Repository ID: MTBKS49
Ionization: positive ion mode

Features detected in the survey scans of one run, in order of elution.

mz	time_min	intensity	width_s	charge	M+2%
186.974	8.41	7.9e1	3	-	-
100.958	8.43	3.5e1	24	-	-
297.080	8.44	3.7e1	6	-	-
141.955	8.45	4.8e1	12	-	-
101.071	8.48	4.0e1	27	-	-
243.884	8.48	3.4e1	14	-	-
177.052	8.49	4.2e1	3	-	-
186.977	8.51	8.7e1	29	-	-
141.958	8.52	5.0e1	17	-	-
114.959	8.52	4.1e1	26	-	-
133.931	8.53	3.5e1	3	-	-
149.023	8.54	4.5e1	46	-	-
140.996	8.56	7.8e1	4	-	-
220.166	8.58	1.6e2	12	-	-
111.521	8.59	3.4e1	5	-	-
186.979	8.60	6.4e1	9	-	-
142.990	8.60	4.1e1	13	-	-
221.172	8.63	5.0e1	11	-	-
182.962	8.68	5.6e1	5	-	-
137.964	8.69	7.5e1	117	-	-
149.024	8.74	3.9e1	10	-	-
142.987	8.75	4.3e1	8	-	-
125.966	8.80	5.8e1	11	-	-
133.975	8.80	5.2e1	22	-	-
133.931	8.80	4.2e1	11	-	-
158.960	8.81	5.8e1	3	-	-
138.979	8.84	1.5e2	287	-	-
140.989	8.84	9.8e1	6	-	-
100.955	8.85	3.6e1	8	-	-
243.882	8.86	4.5e1	23	-	-
111.520	8.87	4.1e1	5	-	-
182.961	8.90	6.8e1	28	-	-
140.997	8.90	7.5e1	4	-	-
142.990	8.91	4.6e1	9	-	-
178.990	8.94	5.1e1	35	-	-
243.884	8.96	4.4e1	9	1	-
154.968	8.96	6.2e1	4	-	-
141.955	8.97	3.9e1	5	-	-
289.291	8.98	3.5e1	7	-	-
100.958	9.01	3.7e1	7	-	-
288.286	9.03	1.4e2	23	-	-
111.519	9.03	5.1e1	13	-	-
140.954	9.04	7.3e1	3	-	-
149.023	9.06	9.8e1	19	-	-
158.962	9.07	7.2e1	22	-	-
125.964	9.07	6.8e1	9	-	-
177.053	9.10	1.3e2	21	-	-
186.980	9.10	6.4e1	5	-	-
142.989	9.11	3.7e1	4	-	-
125.967	9.12	5.1e1	6	-	-
186.976	9.14	7.8e1	4	-	-
140.992	9.15	1.0e2	8	-	-
140.951	9.16	7.6e1	7	-	-
133.976	9.16	4.7e1	7	-	-
178.987	9.17	4.7e1	6	-	-
142.993	9.18	4.5e1	3	-	-
125.965	9.18	5.5e1	7	-	-
133.930	9.18	3.8e1	40	-	-
141.955	9.21	4.6e1	10	-	-
158.963	9.23	5.7e1	22	-	-
142.992	9.24	3.5e1	3	-	-
140.992	9.26	1.0e2	7	-	-
125.967	9.28	3.9e1	4	-	-
147.933	9.28	1.0e2	156	-	-
113.014	9.28	3.8e1	13	-	-
140.952	9.30	8.4e1	36	-	-
186.978	9.30	6.9e1	21	-	-
182.961	9.31	6.5e1	16	-	-
100.958	9.32	4.3e1	24	-	-
114.959	9.34	4.1e1	22	-	-
178.990	9.34	5.4e1	31	-	-
141.956	9.36	3.9e1	4	-	-
142.989	9.37	3.8e1	9	-	-
187.922	9.37	3.5e1	5	-	-
149.023	9.38	5.1e1	20	-	-
147.935	9.42	9.6e1	4	-	-
142.987	9.48	4.5e1	4	-	-
316.281	9.49	5.9e1	16	-	-
141.981	9.52	4.2e1	3	-	-
141.957	9.53	4.6e1	16	-	-
621.272	9.54	8.1e1	4	-	-
464.665	9.54	4.7e1	5	-	-
114.957	9.55	3.8e1	18	-	-
622.274	9.56	5.4e1	6	-	-
187.924	9.57	3.5e1	14	-	-
140.990	9.58	1.0e2	8	-	-
186.976	9.60	6.3e1	6	-	-
149.932	9.61	9.5e1	158	-	-
158.960	9.61	4.3e1	4	-	-
140.993	9.64	8.9e1	7	-	-
142.987	9.65	3.7e1	4	-	-
111.520	9.67	4.6e1	4	-	-
149.021	9.67	5.4e1	12	-	-
928.356	9.70	3.9e1	27	-	-
138.979	9.71	1.3e2	92	-	-
186.979	9.71	7.3e1	8	-	-
140.998	9.71	6.8e1	7	-	-
464.669	9.71	5.7e1	29	2	-
243.882	9.71	5.4e1	8	-	-
153.127	9.71	3.7e1	13	-	-
